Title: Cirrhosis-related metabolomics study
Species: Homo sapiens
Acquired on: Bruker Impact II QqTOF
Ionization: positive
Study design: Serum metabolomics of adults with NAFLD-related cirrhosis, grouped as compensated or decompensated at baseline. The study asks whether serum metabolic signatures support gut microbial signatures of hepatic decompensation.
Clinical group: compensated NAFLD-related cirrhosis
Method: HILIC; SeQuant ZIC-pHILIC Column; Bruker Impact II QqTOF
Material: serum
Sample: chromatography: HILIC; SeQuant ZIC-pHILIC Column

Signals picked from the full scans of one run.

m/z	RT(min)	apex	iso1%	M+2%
144.066	7.41	1.3e3	-	-
228.196	7.41	7.7e2	-	-
182.070	7.41	6.4e2	-	-
246.206	7.46	1.9e3	-	-
476.280	7.46	5.7e2	-	-
777.697	7.48	9.9e2	-	-
255.090	7.53	8.2e2	-	-
780.557	7.53	6.2e2	-	-
547.360	7.53	5.9e2	-	-
162.077	7.58	1.4e3	-	-
162.056	7.58	8.5e2	-	-
332.141	7.58	7.9e2	-	-
809.587	7.58	5.5e2	-	-
393.242	7.58	5.0e2	-	-
142.087	7.63	1.0e3	-	-
123.012	7.63	7.6e2	-	-
102.038	7.63	6.9e2	-	-
72.081	7.63	5.8e2	-	-
269.089	7.68	1.9e3	-	-
526.376	7.68	1.1e3	-	-
494.162	7.68	7.9e2	-	-
190.083	7.68	7.8e2	-	-
129.067	7.68	7.1e2	-	-
102.055	7.68	6.7e2	-	-
511.364	7.68	6.0e2	-	-
147.066	7.68	5.6e2	-	-
114.067	7.71	2.5e3	-	-
259.093	7.71	1.6e3	-	-
282.100	7.71	1.4e3	-	-
116.071	7.71	1.1e3	-	-
168.069	7.71	7.5e2	-	-
732.551	7.71	6.6e2	-	-
459.256	7.71	5.7e2	-	-
104.071	7.71	5.2e2	-	-
125.072	7.74	7.7e2	-	-
131.119	7.74	7.5e2	-	-
812.611	7.74	5.5e2	-	-
664.373	7.74	5.0e2	-	-
131.017	7.74	5.0e2	-	-
153.023	7.78	1.4e3	-	-
